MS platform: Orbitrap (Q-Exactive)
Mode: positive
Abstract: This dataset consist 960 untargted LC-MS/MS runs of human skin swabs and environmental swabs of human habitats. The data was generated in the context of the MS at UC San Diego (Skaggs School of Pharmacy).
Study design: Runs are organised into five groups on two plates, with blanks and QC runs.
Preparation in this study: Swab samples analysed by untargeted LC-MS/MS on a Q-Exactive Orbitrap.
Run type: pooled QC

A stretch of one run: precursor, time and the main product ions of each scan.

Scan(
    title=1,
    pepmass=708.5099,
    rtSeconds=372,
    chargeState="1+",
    data={327.0785: 10, 383.1395: 25, 384.1447: 11, 385.1528: 2, 439.1471: 2, 439.2030: 54, 440.2075: 20, 441.2140: 4, 495.1982: 4, 495.2651: 100, 496.2018: 3, 496.2682: 48, 497.2712: 9, 551.3276: 46, 552.3306: 30, 553.3453: 5, 607.3906: 46, 608.3929: 31, 609.3979: 8, 663.4529: 44, 664.4568: 28, 665.4576: 8}
)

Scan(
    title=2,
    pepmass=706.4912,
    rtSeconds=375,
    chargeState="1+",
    data={87.0451: 6, 89.0605: 6, 133.0874: 4, 172.0650: 2, 247.2050: 3, 258.8751: 11, 291.2351: 5, 308.1788: 3, 327.0816: 6, 383.1404: 27, 384.1510: 5, 439.2036: 60, 440.2152: 13, 495.2658: 100, 496.2679: 24, 551.3292: 51, 552.3446: 13, 607.3911: 53, 608.3969: 22, 663.4556: 38, 664.4667: 14, 706.4963: 6}
)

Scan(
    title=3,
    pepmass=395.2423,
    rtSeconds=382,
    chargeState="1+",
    data={81.0710: 4, 83.0865: 7, 85.0657: 7, 85.0775: 7, 95.0866: 7, 97.0769: 5, 97.1021: 9, 109.1022: 8, 110.0725: 4, 111.1178: 5, 165.8628: 4, 189.0082: 7, 303.2339: 21, 331.1833: 8, 349.1940: 15, 349.2414: 37, 350.2478: 5, 354.3735: 56, 355.3800: 9, 395.2406: 100}
)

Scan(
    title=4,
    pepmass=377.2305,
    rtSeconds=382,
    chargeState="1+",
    data={81.0711: 3, 83.0867: 3, 85.0769: 4, 89.0609: 3, 91.9224: 2, 100.0771: 11, 148.0194: 3, 156.1382: 100, 157.1440: 11, 161.9415: 3, 317.1925: 3, 336.1250: 4, 355.1971: 4}
)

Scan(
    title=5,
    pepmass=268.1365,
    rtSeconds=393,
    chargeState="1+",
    data={81.0710: 12, 89.0600: 47, 95.0869: 25, 97.1025: 10, 98.9845: 95, 109.1023: 14, 110.0723: 22, 133.0871: 29, 147.0686: 26, 161.0840: 10, 185.0033: 26, 186.0784: 13, 188.0942: 13, 195.1228: 100, 213.1302: 12, 223.1205: 27, 227.1074: 32, 227.1465: 10, 228.2342: 22, 229.1223: 25, 251.2025: 10, 268.1354: 50}
)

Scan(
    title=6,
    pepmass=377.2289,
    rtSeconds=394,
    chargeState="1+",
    data={85.0771: 5, 85.1025: 3, 87.0925: 3, 89.0610: 3, 95.0867: 4, 97.1025: 5, 100.0770: 15, 110.0725: 3, 112.0881: 3, 126.1040: 3, 156.1382: 100, 157.1434: 13, 337.1881: 3}
)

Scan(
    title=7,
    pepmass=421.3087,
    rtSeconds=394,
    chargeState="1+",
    data={81.0710: 1, 83.0868: 1, 85.0772: 1, 89.0607: 1, 109.1026: 1, 110.0724: 1, 189.0073: 1, 309.1840: 6, 310.1913: 1, 357.2129: 1, 359.2142: 1, 365.2469: 17, 366.2498: 6, 421.3094: 100}
)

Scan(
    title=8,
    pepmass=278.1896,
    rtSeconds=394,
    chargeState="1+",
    data={81.0710: 2, 91.0556: 7, 105.0713: 6, 110.0721: 1, 117.0715: 4, 124.0882: 3, 149.0232: 100, 150.0267: 7, 155.0867: 1, 156.0131: 2, 167.0358: 1, 191.0881: 3, 204.0434: 5, 219.0597: 2, 233.1321: 10, 234.1388: 2, 278.1898: 19}
)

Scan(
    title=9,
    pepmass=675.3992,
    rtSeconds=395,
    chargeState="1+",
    data={87.0452: 3, 98.9845: 25, 117.0925: 4, 146.9333: 17, 175.1349: 1, 226.8786: 5, 226.8996: 100, 228.8995: 5, 447.3511: 1}
)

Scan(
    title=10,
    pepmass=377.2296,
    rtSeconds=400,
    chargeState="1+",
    data={85.0774: 4, 89.0606: 3, 100.0767: 12, 123.8817: 3, 151.0975: 5, 156.1382: 100, 157.1435: 17, 337.1862: 6}
)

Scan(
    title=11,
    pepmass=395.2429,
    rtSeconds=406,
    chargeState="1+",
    data={85.0661: 8, 85.0773: 5, 87.0929: 5, 110.0728: 5, 111.0518: 4, 112.0879: 6, 174.9919: 6, 189.0078: 5, 190.9245: 4, 303.2333: 9, 314.7149: 4, 331.1794: 5, 339.9732: 5, 349.1967: 9, 349.2413: 36, 350.2409: 5, 351.1886: 5, 367.1984: 4, 395.2406: 100}
)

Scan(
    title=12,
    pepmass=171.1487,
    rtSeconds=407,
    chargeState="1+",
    data={83.0619: 7, 83.0872: 9, 85.0776: 11, 86.0617: 6, 89.0725: 57, 91.0307: 21, 97.0776: 6, 98.0730: 7, 100.1138: 9, 109.0778: 5, 111.0934: 23, 112.0888: 10, 113.1092: 11, 124.0872: 9, 126.1045: 13, 130.0630: 100, 132.0576: 32, 133.0653: 5, 146.0735: 9, 150.0684: 9, 154.1362: 21, 171.1518: 81}
)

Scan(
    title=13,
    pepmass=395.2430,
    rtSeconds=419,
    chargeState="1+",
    data={83.0872: 3, 85.0660: 4, 85.0770: 6, 95.0865: 5, 97.1020: 4, 110.0725: 4, 112.0886: 4, 189.0065: 6, 303.2315: 10, 331.1808: 11, 349.1970: 7, 349.2415: 35, 350.2425: 7, 395.2401: 100}
)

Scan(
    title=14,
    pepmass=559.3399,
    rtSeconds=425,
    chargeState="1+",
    data={95.0507: 3, 127.0228: 3, 128.9230: 4, 149.0980: 3, 151.1132: 1, 183.0863: 3, 204.9541: 7, 222.9646: 46, 223.9712: 5, 224.9637: 4, 261.0205: 3, 278.9839: 3, 279.0270: 100, 280.0300: 12, 281.0287: 7, 335.0893: 19, 336.0983: 4, 337.0903: 1, 447.3546: 3}
)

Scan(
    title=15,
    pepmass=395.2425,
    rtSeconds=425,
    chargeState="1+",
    data={85.0659: 6, 85.0770: 4, 87.0926: 3, 110.0723: 4, 112.0876: 3, 116.9731: 3, 144.8548: 3, 174.9916: 4, 189.0070: 9, 235.8557: 3, 243.0876: 3, 279.0818: 3, 303.2323: 5, 331.1796: 3, 332.1864: 3, 337.2232: 3, 349.1971: 7, 349.2408: 38, 350.2044: 3, 350.2446: 13, 351.1865: 3, 395.2399: 100}
)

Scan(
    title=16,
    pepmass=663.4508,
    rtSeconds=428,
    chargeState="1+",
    data={89.0606: 8, 133.0876: 7, 223.1173: 8, 231.8352: 6, 291.2363: 7, 320.0838: 7, 327.0822: 7, 383.1470: 37, 384.1496: 11, 397.0185: 27, 398.0199: 12, 399.0090: 100, 400.0191: 11, 439.2115: 48, 440.2156: 10, 495.2649: 74, 496.2794: 32, 551.3261: 41, 552.3390: 28, 572.1912: 7, 607.4031: 36, 608.4067: 7}
)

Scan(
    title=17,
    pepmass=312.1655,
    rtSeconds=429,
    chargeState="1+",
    data={85.0771: 3, 85.1021: 2, 89.0602: 15, 91.0504: 2, 91.0558: 11, 95.0866: 2, 109.1020: 1, 133.0790: 2, 133.0878: 10, 149.0241: 3, 149.1341: 1, 151.0983: 2, 175.0992: 1, 177.1143: 2, 239.1492: 16, 240.1537: 3, 267.1474: 5, 268.0708: 5, 268.0966: 100, 271.1688: 2, 286.0790: 4, 286.1071: 42}
)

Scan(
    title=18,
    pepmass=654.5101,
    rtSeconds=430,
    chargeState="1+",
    data={99.9002: 3, 175.1619: 4, 191.1087: 9, 233.1903: 33, 234.1966: 4, 295.1736: 18, 349.2188: 7, 395.2261: 6, 433.2780: 6, 455.4749: 5, 532.9986: 5, 563.4200: 19, 585.8322: 5, 591.4858: 7, 619.4726: 100, 620.4736: 50, 637.4891: 8, 638.4937: 6}
)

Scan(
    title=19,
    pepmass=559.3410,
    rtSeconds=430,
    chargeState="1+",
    data={84.1163: 2, 85.0772: 4, 95.0502: 2, 112.0879: 6, 128.9239: 3, 130.0454: 2, 183.0864: 2, 204.9569: 7, 222.9645: 62, 223.9686: 5, 254.2874: 2, 279.0271: 100, 280.0290: 15, 281.0274: 8, 335.0912: 19, 336.0961: 3}
)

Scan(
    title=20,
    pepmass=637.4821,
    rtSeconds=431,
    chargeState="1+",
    data={177.1272: 18, 191.1092: 16, 219.1052: 18, 233.1896: 77, 234.1967: 12, 237.1153: 12, 273.1886: 10, 283.2657: 6, 293.1579: 14, 295.1741: 18, 321.1525: 5, 349.2148: 22, 377.2169: 14, 395.2285: 13, 405.3047: 15, 433.2834: 13, 451.2899: 6, 563.4069: 20, 564.4232: 13, 619.4710: 100, 620.4752: 58, 621.4874: 12}
)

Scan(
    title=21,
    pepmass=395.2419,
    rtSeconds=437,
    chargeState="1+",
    data={90.9779: 2, 110.0725: 2, 158.9655: 2, 173.0129: 2, 174.9921: 3, 177.0085: 3, 206.1198: 4, 209.8788: 2, 217.1402: 2, 244.7335: 2, 303.2326: 4, 304.2364: 4, 331.1803: 6, 337.2767: 2, 349.1962: 5, 349.2341: 36, 350.2025: 2, 350.2416: 7, 395.2405: 100}
)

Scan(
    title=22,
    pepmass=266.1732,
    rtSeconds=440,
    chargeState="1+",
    data={81.0456: 4, 81.0709: 6, 89.0612: 11, 95.0868: 11, 98.9845: 100, 109.1026: 4, 110.0724: 10, 123.1179: 5, 133.0865: 6, 155.0486: 11, 161.0832: 4, 165.0096: 4, 168.0006: 4, 181.0088: 12, 186.0789: 4, 195.1228: 23, 223.1192: 5, 225.0899: 6, 225.1303: 5, 226.0956: 4, 227.1069: 11, 266.1723: 58}
)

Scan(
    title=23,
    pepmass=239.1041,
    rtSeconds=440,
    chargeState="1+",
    data={81.0458: 5, 83.0616: 5, 111.0929: 5, 120.0568: 9, 122.0726: 9, 124.0878: 6, 132.0566: 5, 134.0723: 9, 142.1608: 20, 159.0662: 23, 161.0820: 73, 163.0994: 6, 175.1002: 10, 179.0950: 25, 186.2243: 10, 187.0990: 5, 199.0981: 7, 200.0923: 42, 201.1029: 16, 202.1086: 100, 214.1101: 8, 220.1190: 64}
)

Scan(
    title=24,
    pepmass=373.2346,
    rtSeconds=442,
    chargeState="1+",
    data={90.9780: 64, 103.0773: 8, 139.8889: 5, 295.7813: 6, 300.9534: 7, 327.2264: 100, 328.2370: 23, 330.7822: 6}
)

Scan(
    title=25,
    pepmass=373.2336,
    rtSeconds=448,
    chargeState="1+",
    data={90.9771: 68, 107.9676: 4, 223.9910: 3, 315.2032: 3, 327.1905: 6, 327.2265: 100, 328.2355: 20, 373.2377: 24}
)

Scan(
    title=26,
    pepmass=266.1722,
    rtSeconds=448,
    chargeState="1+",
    data={81.0709: 10, 89.0607: 9, 90.9771: 32, 95.0868: 13, 98.9846: 100, 99.0452: 4, 112.0882: 4, 133.0872: 12, 151.0982: 4, 155.0471: 8, 158.9660: 15, 181.0087: 12, 186.0786: 5, 195.1228: 21, 200.0942: 5, 223.1190: 5, 225.0913: 6, 225.1310: 4, 226.0948: 4, 227.1059: 6, 239.1066: 4, 266.1720: 48}
)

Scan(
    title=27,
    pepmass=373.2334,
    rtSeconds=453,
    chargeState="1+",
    data={80.9491: 3, 90.9771: 65, 97.0902: 2, 171.9985: 2, 327.1922: 6, 327.2266: 100, 328.2307: 21, 329.2461: 3, 373.2374: 32}
)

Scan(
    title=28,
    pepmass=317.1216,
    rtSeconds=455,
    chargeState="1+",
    data={80.9484: 30, 82.9463: 9, 85.0774: 2, 87.0689: 2, 90.9780: 14, 109.0920: 2, 110.0723: 2, 111.0926: 2, 112.0880: 4, 113.0608: 2, 136.0884: 2, 151.1001: 3, 203.1082: 2, 215.7862: 2, 317.1202: 100}
)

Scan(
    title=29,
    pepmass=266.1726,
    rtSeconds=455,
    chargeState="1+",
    data={85.0772: 7, 89.0609: 20, 90.9771: 80, 95.0866: 7, 98.9846: 100, 109.0773: 6, 110.0726: 8, 112.0881: 6, 122.0724: 6, 129.9887: 7, 133.0870: 8, 149.0836: 6, 158.9660: 24, 181.0090: 21, 186.0790: 7, 195.1254: 23, 223.1201: 8, 225.0901: 7, 225.1296: 7, 226.1123: 6, 227.1062: 7, 266.1720: 83}
)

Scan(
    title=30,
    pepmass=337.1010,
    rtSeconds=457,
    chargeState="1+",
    data={77.0069: 29, 83.0866: 40, 85.1028: 31, 90.9782: 28, 95.0865: 60, 97.1021: 100, 110.0727: 56, 112.0884: 42, 128.1092: 31, 135.0038: 68, 151.0995: 31, 184.8911: 48, 197.1368: 29, 203.0674: 34, 255.1377: 48, 321.3185: 41}
)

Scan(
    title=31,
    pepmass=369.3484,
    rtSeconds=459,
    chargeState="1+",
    data={80.9489: 8, 80.9540: 3, 85.0765: 100, 90.9780: 19, 97.1031: 3, 107.9679: 4, 124.0885: 4, 129.0556: 4, 135.1185: 4, 144.0408: 4, 175.0995: 5, 184.8907: 5, 218.8732: 4, 325.1823: 6, 325.2163: 21}
)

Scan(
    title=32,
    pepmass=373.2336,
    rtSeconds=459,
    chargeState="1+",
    data={87.9197: 2, 90.9771: 67, 124.0875: 2, 200.0968: 2, 245.9969: 3, 304.3397: 2, 327.1924: 5, 327.2269: 100, 328.2307: 24, 361.4079: 2, 373.2359: 23}
)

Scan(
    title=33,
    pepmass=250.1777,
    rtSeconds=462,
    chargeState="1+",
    data={81.0711: 16, 95.0616: 5, 97.0773: 13, 98.0722: 10, 109.0772: 9, 110.0729: 42, 111.0931: 15, 112.0884: 18, 122.0721: 10, 123.0925: 5, 124.0886: 14, 126.0672: 5, 126.1039: 6, 137.0834: 5, 138.1035: 5, 150.1043: 4, 163.0997: 18, 165.1151: 6, 204.1274: 6, 206.1426: 4, 224.0944: 5, 250.1772: 100}
)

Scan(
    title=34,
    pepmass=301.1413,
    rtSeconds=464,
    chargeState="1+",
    data={80.9483: 43, 85.0772: 7, 90.9779: 30, 92.8821: 6, 107.9681: 13, 110.0718: 6, 111.0936: 6, 112.0877: 6, 240.2321: 53, 241.2385: 6, 261.1873: 8, 281.0114: 5, 301.1454: 100}
)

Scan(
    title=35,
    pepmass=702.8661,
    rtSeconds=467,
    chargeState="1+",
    data={80.9485: 5, 87.0452: 2, 89.0602: 7, 90.9771: 40, 109.0297: 1, 133.0859: 5, 158.9640: 46, 166.0916: 1, 216.9254: 3, 226.9302: 5, 226.9513: 100, 227.9585: 4, 294.9383: 8, 296.8655: 5, 309.2834: 4, 362.9262: 18, 430.9145: 5, 563.5144: 3}
)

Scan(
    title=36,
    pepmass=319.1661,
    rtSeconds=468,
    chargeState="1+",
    data={80.9489: 1, 90.9771: 5, 107.0615: 1, 149.0719: 2, 161.9715: 1, 184.8888: 22, 213.1156: 1, 216.8525: 2, 234.8600: 6, 237.1149: 1, 238.1104: 1, 252.8801: 3, 256.8440: 4, 272.8597: 3, 273.8628: 1, 274.8267: 1, 274.8545: 21, 278.1422: 2, 280.0727: 1, 295.9168: 1, 297.8734: 1, 319.1661: 100}
)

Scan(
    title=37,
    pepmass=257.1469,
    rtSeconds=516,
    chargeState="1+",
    data={84.9607: 2, 84.9827: 2, 90.0163: 2, 140.0681: 100, 141.0732: 8, 194.9446: 4, 197.8924: 4, 200.9210: 2, 203.8854: 2, 215.9040: 4, 217.9613: 4, 218.9315: 2, 228.9167: 2, 234.9531: 4, 253.8836: 7, 257.1508: 12}
)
